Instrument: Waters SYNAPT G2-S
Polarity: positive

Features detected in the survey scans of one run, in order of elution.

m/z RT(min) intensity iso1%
412.124 9.36 9.9e2 -
295.094 9.36 8.8e2 34
408.162 9.36 8.5e2 -
401.121 9.36 8.0e2 -
436.084 9.36 6.2e2 -
443.166 9.36 5.5e2 -
112.051 9.38 2.3e3 -
180.102 9.38 2.0e3 13
362.014 9.38 6.6e2 -
611.184 9.38 6.3e2 -
324.059 9.38 6.2e2 -
247.106 9.38 6.0e2 -
773.339 9.38 5.9e2 -
263.079 9.38 5.5e2 -
251.161 9.38 5.5e2 -
346.042 9.38 5.2e2 -
268.165 9.39 3.0e3 15
410.164 9.39 2.4e3 -
319.125 9.39 1.7e3 -
347.156 9.39 1.6e3 -
262.103 9.39 1.4e3 -
429.179 9.39 1.0e3 -
248.113 9.39 9.7e2 -
301.114 9.39 6.2e2 -
147.076 9.39 5.7e2 -
245.057 9.39 5.5e2 -
659.230 9.39 5.1e2 -
248.088 9.41 1.4e3 -
761.220 9.41 1.0e3 -
303.067 9.41 8.2e2 -
133.061 9.41 6.9e2 -
612.180 9.41 6.6e2 -
321.079 9.41 5.6e2 -
231.062 9.41 5.6e2 -
270.064 9.44 7.9e2 -
687.197 9.44 7.1e2 -
200.038 9.44 6.8e2 -
287.966 9.44 6.5e2 -
198.076 9.44 5.4e2 -
489.112 9.46 8.0e2 -
547.197 9.46 7.0e2 -
189.087 9.47 5.8e2 -
182.081 9.49 3.1e3 12
138.055 9.49 1.7e3 -
541.172 9.49 1.3e3 30
540.166 9.49 1.2e3 -
557.147 9.49 7.2e2 -
165.055 9.49 6.8e2 -
304.160 9.49 6.4e2 -
268.300 9.49 6.0e2 -
361.208 9.51 8.3e2 -
195.086 9.51 7.1e2 -
396.067 9.51 6.4e2 -
762.221 9.51 5.4e2 -
184.060 9.51 5.2e2 -
273.144 9.52 1.6e3 -
213.123 9.52 7.9e2 -
577.258 9.52 5.7e2 -
241.116 9.52 5.6e2 -
273.119 9.54 1.1e3 -
177.039 9.54 6.8e2 -
724.337 9.54 6.7e2 -
290.145 9.54 6.3e2 -
331.148 9.54 5.8e2 -
684.254 9.54 5.5e2 -
303.064 9.54 5.3e2 -
124.039 9.54 5.1e2 -
210.113 9.56 1.7e3 -
142.050 9.56 8.0e2 -
160.061 9.56 5.7e2 -
249.144 9.58 2.0e3 18
347.122 9.58 5.2e2 -
180.088 9.59 2.7e3 -
227.111 9.59 1.1e3 -
362.999 9.59 7.6e2 -
186.022 9.61 2.2e3 -
280.964 9.61 2.2e3 -
416.859 9.61 1.8e3 -
137.046 9.61 1.5e3 -
749.281 9.61 7.9e2 23
284.025 9.61 6.0e2 -
243.043 9.63 1.6e3 -
289.049 9.63 1.4e3 -
283.140 9.63 1.2e3 -
688.166 9.63 1.1e3 25
307.059 9.63 9.5e2 -
305.144 9.63 9.3e2 -
336.894 9.63 7.8e2 -
158.951 9.63 7.6e2 -
204.032 9.63 6.3e2 -
271.037 9.63 5.2e2 -
290.087 9.64 2.7e3 13
308.097 9.64 1.8e3 -
672.192 9.64 1.2e3 36
470.148 9.64 9.8e2 26
277.138 9.64 9.7e2 -
182.987 9.64 9.4e2 -
259.129 9.64 6.3e2 -
483.120 9.64 5.4e2 -
462.179 9.64 5.2e2 -
197.044 9.64 5.1e2 -
128.034 9.66 7.2e2 -
370.036 9.66 6.1e2 -
205.154 9.68 2.1e3 14
819.286 9.68 1.3e3 44
270.010 9.68 1.1e3 -
398.068 9.68 9.3e2 -
348.140 9.68 9.2e2 -
189.134 9.68 8.8e2 -
204.086 9.68 6.4e2 -
170.081 9.68 6.2e2 -
146.045 9.68 6.1e2 -
546.212 9.68 5.6e2 -
495.097 9.71 1.7e3 -
327.031 9.71 1.2e3 -
314.036 9.71 8.5e2 -
810.373 9.71 7.3e2 -
319.066 9.71 6.8e2 -
143.034 9.71 6.2e2 -
499.116 9.71 5.3e2 -
341.047 9.72 2.7e3 -
759.220 9.72 2.1e3 -
238.038 9.72 1.9e3 12
199.108 9.72 1.4e3 -
313.015 9.72 1.2e3 -
221.011 9.72 9.9e2 -
245.113 9.72 8.6e2 -
244.130 9.72 7.7e2 -
284.122 9.72 6.6e2 -
283.131 9.72 6.0e2 -
612.182 9.72 5.6e2 34
471.101 9.74 1.5e3 -
394.073 9.74 1.2e3 -
202.016 9.74 6.5e2 -
832.239 9.76 2.0e3 -
296.097 9.76 1.7e3 16
335.155 9.76 1.2e3 19
836.240 9.76 6.2e2 -
577.257 9.78 6.9e2 -
534.098 9.79 2.8e3 -
760.218 9.79 1.9e3 -
250.038 9.79 1.6e3 -
278.087 9.79 8.8e2 -
142.086 9.79 7.3e2 -
292.102 9.79 5.2e2 -
685.202 9.81 1.8e3 -
349.135 9.81 1.1e3 15
616.255 9.81 8.6e2 25
313.139 9.81 6.8e2 -
684.254 9.81 5.8e2 -
206.044 9.81 5.7e2 -
833.239 9.83 1.6e3 -
289.150 9.83 1.2e3 -
277.151 9.83 1.0e3 -
454.153 9.83 7.8e2 -
835.241 9.83 7.7e2 -
298.052 9.83 6.6e2 -
507.059 9.84 2.0e3 -
394.072 9.84 1.7e3 -
491.086 9.84 1.4e3 -
472.165 9.84 8.0e2 -
638.300 9.84 7.9e2 -
454.157 9.84 7.2e2 -
458.471 9.86 1.4e3 33
321.129 9.86 8.2e2 -
283.128 9.86 8.1e2 -
235.129 9.86 5.3e2 -
758.221 9.88 2.5e3 -
156.065 9.88 1.3e3 -
576.757 9.88 1.3e3 14
276.154 9.88 9.9e2 -
197.139 9.88 7.3e2 -
212.091 9.88 5.5e2 -
227.100 9.88 5.1e2 -
219.133 9.90 9.6e2 -
284.331 9.90 7.9e2 -
123.056 9.90 7.6e2 -
223.144 9.90 7.1e2 -
515.538 9.90 5.7e2 -
487.159 9.90 5.2e2 -
496.129 9.91 1.5e3 -
192.050 9.91 1.2e3 -
130.097 9.91 9.4e2 -
259.093 9.91 8.5e2 -
561.187 9.91 8.3e2 25
413.078 9.91 7.6e2 -
130.050 9.91 7.4e2 -
284.160 9.91 6.9e2 -
110.024 9.91 6.4e2 -
148.061 9.91 6.3e2 -
370.036 9.91 6.0e2 -
241.082 9.91 5.6e2 -
156.030 9.91 5.2e2 -
263.087 9.93 6.1e2 -
652.979 9.95 2.0e3 -
328.957 9.95 1.7e3 -
845.006 9.95 1.7e3 23
460.960 9.95 1.7e3 -
361.008 9.95 1.4e3 -
542.954 9.95 1.1e3 -
433.991 9.95 1.1e3 -
186.991 9.95 1.1e3 -
750.956 9.95 1.0e3 -
438.979 9.95 9.8e2 -
129.018 9.95 8.6e2 -
558.931 9.95 7.6e2 -
326.995 9.95 7.5e2 -
327.097 9.95 7.0e2 -
124.991 9.95 6.7e2 -
393.982 9.98 1.5e3 -
317.017 9.98 1.4e3 -
201.956 9.98 1.0e3 -
734.972 9.98 9.2e2 42
139.002 9.98 7.7e2 -
210.060 9.98 6.0e2 -
410.956 9.99 8.8e2 -
734.983 9.99 8.6e2 44
427.002 10.01 1.0e3 -
756.954 10.01 7.2e2 -
830.027 10.01 6.3e2 -
829.030 10.03 2.4e3 35
505.005 10.03 2.2e3 -
426.002 10.03 1.9e3 49
599.055 10.03 1.4e3 42
221.029 10.03 6.9e2 -
437.984 10.03 6.5e2 -
418.014 10.04 3.0e3 54
194.029 10.04 2.9e3 -
150.040 10.04 2.8e3 -
740.972 10.04 2.4e3 69
327.019 10.04 2.3e3 36
322.000 10.04 2.1e3 57
109.013 10.04 2.1e3 -
419.013 10.04 2.0e3 38
283.029 10.04 1.9e3 19
632.009 10.04 1.9e3 119
273.045 10.04 1.8e3 -
195.050 10.04 1.8e3 -
430.498 10.04 1.8e3 -
296.994 10.04 1.7e3 25
141.039 10.04 1.6e3 -
410.988 10.04 1.6e3 -
477.986 10.04 1.4e3 68
323.001 10.04 1.4e3 -
533.000 10.04 1.3e3 88
728.524 10.04 1.3e3 -
127.024 10.04 1.3e3 -
148.024 10.04 1.3e3 -
535.995 10.04 1.3e3 -
303.019 10.04 1.3e3 -
176.019 10.04 1.2e3 -
681.998 10.04 1.2e3 -
195.030 10.04 1.1e3 -
658.974 10.04 1.1e3 34
478.986 10.04 1.1e3 54
339.003 10.04 9.7e2 -
489.022 10.04 9.4e2 -
313.981 10.04 9.4e2 -
432.925 10.04 9.1e2 34
140.055 10.04 9.0e2 -
274.043 10.04 8.8e2 -
151.042 10.04 8.6e2 -
329.990 10.04 8.4e2 -
639.999 10.04 8.3e2 -
436.987 10.04 7.8e2 53
450.980 10.04 7.5e2 -
211.045 10.04 7.4e2 -
167.034 10.04 7.2e2 -
210.024 10.04 7.2e2 -
215.003 10.04 6.5e2 -
153.003 10.04 6.3e2 -
196.052 10.04 6.2e2 -
426.973 10.04 6.0e2 -
634.973 10.04 5.5e2 -
437.989 10.04 5.4e2 -
250.979 10.04 5.4e2 -
206.990 10.04 5.1e2 -
143.019 10.04 5.1e2 -
185.029 10.06 2.7e3 15
166.035 10.06 2.7e3 -
143.030 10.06 1.6e3 -
169.046 10.06 1.3e3 -
195.014 10.06 1.3e3 -
213.036 10.06 1.3e3 -
624.951 10.06 1.2e3 31
101.008 10.06 1.1e3 -
680.998 10.06 9.4e2 -
574.000 10.06 8.3e2 71
192.014 10.06 8.0e2 -
575.001 10.06 7.7e2 -
585.985 10.06 7.1e2 -
537.997 10.06 6.9e2 -
265.018 10.06 6.6e2 -
185.041 10.06 6.6e2 -
125.008 10.06 6.6e2 -
142.035 10.06 6.5e2 -
466.954 10.06 6.2e2 -
257.014 10.06 6.0e2 -
838.948 10.06 5.9e2 68
197.029 10.06 5.8e2 -
120.953 10.06 5.7e2 -
196.028 10.06 5.6e2 -
795.135 10.06 5.4e2 -
225.009 10.06 5.4e2 -
412.987 10.06 5.4e2 -
389.114 10.08 3.0e3 28
445.986 10.08 1.2e3 -
506.007 10.08 7.0e2 -
152.036 10.08 6.0e2 -
542.949 10.08 5.7e2 -
241.040 10.10 6.6e2 -
116.070 10.11 1.9e3 -
157.108 10.11 5.2e2 -
158.092 10.13 1.5e3 -
337.198 10.13 5.7e2 -
323.144 10.13 5.1e2 -
725.341 10.13 5.1e2 -
124.999 10.15 8.9e2 -
398.069 10.15 5.6e2 -
343.122 10.15 5.3e2 -
163.060 10.15 5.2e2 -
400.995 10.18 8.9e2 -
274.040 10.18 6.4e2 -
642.999 10.18 6.2e2 -
273.119 10.18 6.2e2 -
275.038 10.20 1.2e3 -
505.126 10.20 1.2e3 -
430.014 10.20 6.8e2 -
245.124 10.22 1.8e3 -
737.159 10.22 1.6e3 49
686.196 10.22 1.0e3 -
333.071 10.22 8.6e2 -
643.106 10.22 6.9e2 -
463.067 10.22 6.1e2 -
241.103 10.24 1.2e3 26
572.766 10.24 6.8e2 52
638.306 10.24 6.2e2 -
229.103 10.24 5.5e2 -
148.114 10.24 5.3e2 -
227.130 10.26 9.0e2 -
431.110 10.26 5.6e2 -
430.112 10.28 6.7e2 -
539.138 10.30 1.4e3 21
695.338 10.30 1.0e3 68
210.112 10.30 9.9e2 -
228.123 10.30 9.6e2 -
621.136 10.30 6.7e2 -
146.081 10.30 5.6e2 -
180.102 10.31 2.0e3 -
246.133 10.31 1.5e3 -
639.291 10.31 1.5e3 51
212.128 10.31 1.0e3 -
176.107 10.31 8.1e2 -
179.118 10.31 7.7e2 -
831.315 10.31 7.7e2 48
223.092 10.31 5.8e2 -
715.187 10.33 2.7e3 42
429.111 10.33 2.4e3 -
525.160 10.33 1.7e3 22
110.060 10.33 1.7e3 -
237.123 10.33 1.1e3 -
256.118 10.33 1.1e3 -
193.133 10.33 9.6e2 -
164.107 10.33 9.6e2 -
208.096 10.33 9.3e2 -
194.117 10.33 8.3e2 -
230.138 10.33 7.8e2 -
644.109 10.33 5.7e2 -
238.108 10.33 5.7e2 -
274.129 10.33 5.3e2 -
249.071 10.35 1.2e3 -
429.013 10.35 1.1e3 -
738.157 10.35 6.4e2 -
126.091 10.35 5.2e2 -
229.155 10.35 5.1e2 -
457.200 10.36 8.7e2 -
296.994 10.36 7.7e2 -
314.977 10.36 6.9e2 -
403.156 10.36 5.9e2 -
643.114 10.36 5.2e2 -
429.000 10.38 2.6e3 -
161.980 10.38 1.4e3 14
144.138 10.38 1.3e3 -
313.982 10.38 8.8e2 -
245.113 10.38 7.9e2 -
431.006 10.40 6.9e2 -
476.135 10.40 6.0e2 -
233.149 10.40 5.4e2 -
209.128 10.42 1.1e3 20
356.057 10.42 8.4e2 -
835.238 10.42 7.3e2 -
195.026 10.42 5.4e2 -
252.134 10.43 2.7e3 11
361.109 10.43 1.4e3 -
180.975 10.43 1.0e3 -
372.189 10.43 7.4e2 -
427.093 10.45 5.1e2 -
832.239 10.47 1.5e3 -
598.284 10.47 6.3e2 84
666.244 10.48 2.8e3 42
